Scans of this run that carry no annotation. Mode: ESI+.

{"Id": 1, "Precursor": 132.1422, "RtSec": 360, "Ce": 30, "moz": [69.071, 86.097, 87.100], "y": [7, 100, 6]}

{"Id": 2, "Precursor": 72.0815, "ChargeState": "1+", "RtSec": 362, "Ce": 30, "moz": [53.039, 55.055, 56.050, 56.058, 57.058, 70.066, 72.081], "y": [2, 56, 2, 3, 11, 6, 100]}

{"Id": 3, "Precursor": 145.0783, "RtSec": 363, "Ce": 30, "moz": [74.024, 87.045, 100.022, 100.086, 116.080, 145.078], "y": [1, 1, 1, 1, 1, 100]}

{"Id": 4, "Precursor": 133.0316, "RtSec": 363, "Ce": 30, "moz": [69.071, 86.097, 87.100, 88.104], "y": [7, 100, 7, 8]}

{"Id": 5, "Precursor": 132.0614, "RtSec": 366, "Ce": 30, "moz": [69.071, 86.097, 87.100], "y": [6, 100, 6]}

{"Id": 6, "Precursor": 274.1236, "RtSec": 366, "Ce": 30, "moz": [123.079, 132.011, 136.062, 137.065, 138.068, 139.072, 144.102, 154.043, 202.086, 229.100], "y": [100, 7, 45, 60, 61, 34, 5, 11, 9, 10]}

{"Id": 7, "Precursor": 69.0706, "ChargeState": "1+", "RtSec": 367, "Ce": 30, "moz": [53.003, 53.039, 53.998, 54.011, 55.019, 65.039, 67.055, 69.071], "y": [100, 12, 5, 7, 7, 4, 20, 74]}

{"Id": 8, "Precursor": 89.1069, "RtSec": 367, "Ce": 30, "moz": [58.057, 58.062, 59.065, 60.073, 70.074, 71.077, 72.081, 73.084, 87.100, 89.107], "y": [4, 3, 20, 9, 16, 35, 16, 100, 14, 17]}

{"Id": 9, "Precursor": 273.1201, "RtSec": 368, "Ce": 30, "moz": [123.079, 132.011, 136.062, 137.065, 138.068, 139.072, 144.102, 154.043, 202.086, 229.100], "y": [64, 4, 82, 100, 47, 15, 3, 7, 4, 6]}

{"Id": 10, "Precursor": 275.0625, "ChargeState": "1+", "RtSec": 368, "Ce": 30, "moz": [123.079, 132.011, 136.062, 137.065, 138.068, 139.072, 140.075, 154.043, 229.100, 275.063], "y": [85, 9, 29, 66, 77, 100, 10, 9, 12, 11]}

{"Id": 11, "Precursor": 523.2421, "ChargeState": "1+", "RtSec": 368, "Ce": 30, "moz": [86.097, 116.071, 132.102, 146.027, 259.111, 260.114, 274.091, 287.106, 330.148, 374.138], "y": [27, 4, 12, 66, 100, 13, 4, 17, 4, 4]}

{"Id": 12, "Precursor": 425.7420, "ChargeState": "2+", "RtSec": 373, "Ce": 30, "moz": [70.066, 86.097, 110.072, 116.071, 131.118, 150.058, 213.123, 244.189, 253.129, 294.183], "y": [23, 100, 12, 46, 26, 14, 10, 9, 10, 15]}

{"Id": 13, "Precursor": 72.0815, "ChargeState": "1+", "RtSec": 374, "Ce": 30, "moz": [53.039, 55.055, 56.050, 56.058, 57.058, 70.066, 72.081], "y": [3, 73, 2, 4, 14, 4, 100]}

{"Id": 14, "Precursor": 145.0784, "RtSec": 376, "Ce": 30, "moz": [72.081, 98.070, 100.022, 100.086, 116.080, 145.078], "y": [1, 1, 1, 1, 1, 100]}

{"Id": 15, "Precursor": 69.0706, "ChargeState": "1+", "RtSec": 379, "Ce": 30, "moz": [51.065, 51.787, 53.003, 53.039, 55.019, 56.571, 57.362, 65.039, 67.055, 69.071], "y": [4, 4, 100, 8, 6, 4, 4, 5, 22, 37]}

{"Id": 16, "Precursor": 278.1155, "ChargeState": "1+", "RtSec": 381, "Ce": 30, "moz": [70.066, 100.103, 118.114, 125.071, 132.011, 133.015, 139.072, 140.075, 146.108, 147.112], "y": [9, 35, 9, 9, 6, 26, 18, 14, 100, 7]}

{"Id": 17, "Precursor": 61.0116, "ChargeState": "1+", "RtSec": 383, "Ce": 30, "moz": [58.996, 59.061, 61.011], "y": [3, 4, 100]}

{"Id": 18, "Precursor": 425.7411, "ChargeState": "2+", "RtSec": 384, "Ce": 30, "moz": [70.066, 86.097, 110.071, 116.071, 131.118, 146.063, 150.058, 235.118, 253.129, 494.272], "y": [21, 100, 12, 50, 24, 9, 11, 9, 11, 11]}

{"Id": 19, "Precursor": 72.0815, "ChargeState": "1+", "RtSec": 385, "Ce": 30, "moz": [53.039, 55.055, 56.050, 56.058, 57.058, 70.066, 72.081], "y": [2, 76, 2, 5, 16, 6, 100]}

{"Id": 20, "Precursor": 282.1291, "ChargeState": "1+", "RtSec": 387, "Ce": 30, "moz": [104.117, 122.127, 125.071, 132.011, 133.015, 146.108, 149.119, 150.122, 151.125, 234.117], "y": [44, 10, 15, 15, 38, 15, 20, 100, 35, 16]}

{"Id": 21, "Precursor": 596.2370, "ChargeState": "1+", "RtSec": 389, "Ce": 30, "moz": [70.066, 86.097, 116.071, 146.027, 150.058, 188.070, 259.111, 260.114, 287.105, 374.138], "y": [4, 25, 4, 71, 3, 9, 100, 9, 16, 3]}

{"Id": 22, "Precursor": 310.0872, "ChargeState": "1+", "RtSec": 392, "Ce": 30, "moz": [104.062, 132.011, 132.075, 132.081, 133.015, 133.032, 158.084, 178.080, 179.084, 263.084], "y": [56, 27, 18, 34, 24, 21, 9, 100, 8, 29]}

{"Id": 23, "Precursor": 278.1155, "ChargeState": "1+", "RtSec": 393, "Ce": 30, "moz": [70.066, 72.081, 100.103, 118.114, 132.011, 133.015, 145.105, 146.108, 147.112, 148.115], "y": [7, 4, 33, 8, 6, 25, 4, 100, 8, 3]}

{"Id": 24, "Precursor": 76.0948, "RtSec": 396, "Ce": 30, "moz": [57.062, 58.065, 59.069, 60.068, 74.088, 74.097, 76.095], "y": [5, 7, 87, 12, 12, 14, 100]}

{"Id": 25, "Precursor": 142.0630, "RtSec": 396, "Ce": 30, "moz": [81.045, 95.061, 123.055, 124.059], "y": [15, 7, 100, 8]}

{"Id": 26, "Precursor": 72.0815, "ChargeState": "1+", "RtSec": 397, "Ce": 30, "moz": [53.039, 55.055, 56.050, 56.058, 57.058, 70.066, 72.081], "y": [3, 100, 3, 6, 21, 2, 72]}

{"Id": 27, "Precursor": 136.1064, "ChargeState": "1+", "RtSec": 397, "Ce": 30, "moz": [61.011, 62.015, 88.104, 89.023, 89.033, 89.098, 90.037, 90.110, 91.114, 136.106], "y": [20, 15, 16, 26, 30, 100, 22, 72, 31, 77]}

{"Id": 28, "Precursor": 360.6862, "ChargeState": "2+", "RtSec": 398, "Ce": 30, "moz": [70.066, 72.081, 84.081, 86.097, 110.072, 116.071, 129.102, 147.076, 289.158, 317.200], "y": [43, 15, 10, 19, 27, 100, 18, 12, 9, 24]}

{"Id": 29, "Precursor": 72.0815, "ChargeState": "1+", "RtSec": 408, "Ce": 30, "moz": [53.039, 55.055, 56.050, 56.058, 57.058, 72.081], "y": [3, 100, 3, 6, 21, 59]}

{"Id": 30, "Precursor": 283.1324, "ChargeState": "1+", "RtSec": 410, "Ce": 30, "moz": [133.015, 133.115, 148.034, 149.119, 150.029, 150.122, 151.125, 178.044, 179.047, 238.155], "y": [15, 17, 8, 5, 7, 15, 100, 13, 4, 4]}

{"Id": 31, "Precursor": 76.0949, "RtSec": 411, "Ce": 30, "moz": [57.062, 58.065, 59.068, 60.068, 74.088, 76.095], "y": [5, 8, 100, 16, 4, 58]}

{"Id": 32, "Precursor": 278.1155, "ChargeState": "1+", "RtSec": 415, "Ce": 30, "moz": [102.029, 105.001, 128.098, 132.011, 133.015, 146.027, 146.109, 147.030, 147.112, 148.034], "y": [7, 4, 12, 11, 33, 12, 71, 6, 4, 100]}

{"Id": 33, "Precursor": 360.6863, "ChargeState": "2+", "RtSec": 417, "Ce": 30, "moz": [70.066, 72.081, 84.081, 110.072, 116.071, 118.086, 129.102, 187.090, 317.200, 318.203], "y": [33, 18, 17, 19, 78, 38, 40, 39, 100, 22]}

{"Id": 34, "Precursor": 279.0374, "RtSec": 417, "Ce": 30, "moz": [87.010, 102.029, 105.001, 128.098, 132.011, 133.015, 146.027, 146.109, 147.030, 148.034], "y": [4, 9, 4, 5, 6, 28, 5, 28, 5, 100]}

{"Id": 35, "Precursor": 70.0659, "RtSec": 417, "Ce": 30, "moz": [53.039, 55.055, 57.058, 68.050, 70.066], "y": [1, 8, 2, 1, 100]}

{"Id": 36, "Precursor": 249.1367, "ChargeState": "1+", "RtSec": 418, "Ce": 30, "moz": [70.066, 72.081, 100.103, 101.107, 117.130, 118.077, 132.011, 133.015, 160.043, 249.137], "y": [4, 55, 100, 4, 71, 22, 6, 17, 8, 8]}

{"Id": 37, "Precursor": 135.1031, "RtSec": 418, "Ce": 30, "moz": [70.066, 74.079, 88.095, 88.104, 89.098, 90.110, 135.103], "y": [2, 2, 12, 2, 100, 5, 10]}

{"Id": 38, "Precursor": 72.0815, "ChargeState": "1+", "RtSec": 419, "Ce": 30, "moz": [53.039, 55.055, 56.050, 56.058, 57.058, 70.066, 72.081], "y": [3, 100, 3, 5, 22, 2, 59]}

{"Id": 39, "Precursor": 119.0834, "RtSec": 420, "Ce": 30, "moz": [55.055, 72.081, 73.085, 74.088], "y": [8, 100, 5, 3]}

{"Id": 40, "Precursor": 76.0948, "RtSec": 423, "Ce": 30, "moz": [57.062, 58.065, 59.068, 60.068, 74.088, 76.095], "y": [5, 8, 100, 15, 3, 59]}

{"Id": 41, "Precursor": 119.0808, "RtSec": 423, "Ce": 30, "moz": [55.055, 72.081, 73.085, 74.088], "y": [7, 100, 6, 3]}

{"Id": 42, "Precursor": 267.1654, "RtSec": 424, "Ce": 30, "moz": [102.093, 118.069, 119.072, 136.106, 161.101, 162.105, 177.059, 178.063, 222.058, 267.166], "y": [8, 8, 70, 12, 12, 100, 7, 10, 12, 22]}

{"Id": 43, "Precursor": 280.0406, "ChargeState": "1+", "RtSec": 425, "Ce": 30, "moz": [87.010, 102.029, 105.001, 132.011, 133.015, 146.109, 147.030, 148.034, 149.037, 150.029], "y": [4, 9, 4, 4, 25, 5, 4, 100, 3, 2]}

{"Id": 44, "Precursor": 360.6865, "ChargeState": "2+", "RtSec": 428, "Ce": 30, "moz": [70.066, 84.081, 86.097, 110.072, 116.071, 129.102, 187.090, 289.158, 317.200, 577.309], "y": [44, 13, 11, 27, 100, 34, 13, 11, 35, 9]}

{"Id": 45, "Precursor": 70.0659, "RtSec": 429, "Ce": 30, "moz": [68.050, 70.066], "y": [1, 100]}

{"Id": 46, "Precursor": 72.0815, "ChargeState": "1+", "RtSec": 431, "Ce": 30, "moz": [53.039, 55.055, 56.050, 56.058, 57.058, 70.066, 72.081], "y": [3, 84, 3, 5, 16, 100, 53]}

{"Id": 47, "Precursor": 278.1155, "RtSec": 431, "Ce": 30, "moz": [87.010, 102.029, 105.001, 128.098, 132.011, 133.015, 146.027, 146.109, 147.030, 148.034], "y": [3, 8, 4, 4, 10, 25, 13, 22, 7, 100]}

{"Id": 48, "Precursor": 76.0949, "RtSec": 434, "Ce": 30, "moz": [57.053, 57.062, 58.065, 59.068, 60.068, 74.079, 74.097, 76.095], "y": [2, 5, 7, 100, 16, 55, 33, 66]}

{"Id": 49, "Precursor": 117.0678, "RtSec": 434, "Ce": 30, "moz": [70.066, 71.069, 72.081], "y": [100, 6, 11]}

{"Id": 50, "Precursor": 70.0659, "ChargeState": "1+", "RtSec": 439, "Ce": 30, "moz": [68.050, 70.066], "y": [1, 100]}

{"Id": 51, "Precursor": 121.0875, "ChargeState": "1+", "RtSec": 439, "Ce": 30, "moz": [72.081, 73.076, 73.085, 74.079, 75.091, 76.095, 119.081, 121.087], "y": [3, 25, 4, 100, 3, 27, 7, 42]}

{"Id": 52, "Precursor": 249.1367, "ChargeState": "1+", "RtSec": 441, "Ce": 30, "moz": [72.081, 99.100, 100.103, 101.107, 117.130, 118.077, 118.133, 133.015, 232.110, 249.137], "y": [54, 3, 100, 5, 73, 6, 4, 12, 4, 9]}

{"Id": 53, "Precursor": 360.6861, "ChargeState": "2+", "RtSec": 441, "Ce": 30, "moz": [70.066, 84.081, 86.097, 110.072, 116.071, 129.102, 187.090, 187.144, 317.200, 318.204], "y": [31, 22, 25, 13, 100, 63, 33, 16, 77, 19]}

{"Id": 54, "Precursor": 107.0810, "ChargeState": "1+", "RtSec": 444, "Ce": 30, "moz": [59.069, 60.045, 60.073, 61.076, 107.081], "y": [6, 2, 100, 30, 4]}

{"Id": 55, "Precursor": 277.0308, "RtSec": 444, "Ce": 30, "moz": [86.006, 100.022, 105.001, 128.098, 132.011, 133.015, 146.027, 146.108, 147.030, 148.034], "y": [6, 9, 6, 15, 46, 19, 100, 100, 25, 49]}

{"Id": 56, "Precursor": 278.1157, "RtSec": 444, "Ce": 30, "moz": [87.010, 102.029, 105.001, 128.098, 132.011, 133.015, 146.027, 146.109, 147.030, 148.034], "y": [3, 8, 4, 3, 10, 26, 13, 16, 7, 100]}

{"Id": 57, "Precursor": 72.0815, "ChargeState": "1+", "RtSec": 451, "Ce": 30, "moz": [53.039, 55.055, 56.050, 56.058, 57.058, 70.066, 72.081], "y": [3, 85, 3, 5, 18, 25, 100]}

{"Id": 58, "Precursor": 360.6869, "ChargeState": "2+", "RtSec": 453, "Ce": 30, "moz": [70.066, 84.081, 86.097, 110.072, 116.071, 129.102, 298.223, 315.133, 317.200, 362.221], "y": [45, 14, 16, 29, 100, 33, 12, 30, 14, 12]}

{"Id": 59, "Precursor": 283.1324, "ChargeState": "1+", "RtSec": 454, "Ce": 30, "moz": [102.029, 104.024, 133.015, 133.115, 135.011, 148.034, 149.037, 150.029, 151.125, 177.999], "y": [12, 10, 39, 13, 24, 100, 12, 88, 61, 10]}

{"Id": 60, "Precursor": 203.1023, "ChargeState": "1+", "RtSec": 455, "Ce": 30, "moz": [70.066, 72.082, 85.067, 126.055, 133.061, 156.066, 158.081, 187.071, 188.070, 203.102], "y": [95, 67, 33, 33, 43, 100, 49, 31, 55, 37]}

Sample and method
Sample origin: Mus musculus gut microbiota
Acquired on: Thermo Q Exactive Orbitrap
Study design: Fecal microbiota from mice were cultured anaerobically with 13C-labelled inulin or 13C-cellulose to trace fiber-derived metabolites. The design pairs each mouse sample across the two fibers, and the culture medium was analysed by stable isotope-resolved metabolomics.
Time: 24 h
Method: HILIC positive mode
Material: culture medium of fecal microbiota
Dose: 4 g/L
Treatment: 13C-inulin
Dataset: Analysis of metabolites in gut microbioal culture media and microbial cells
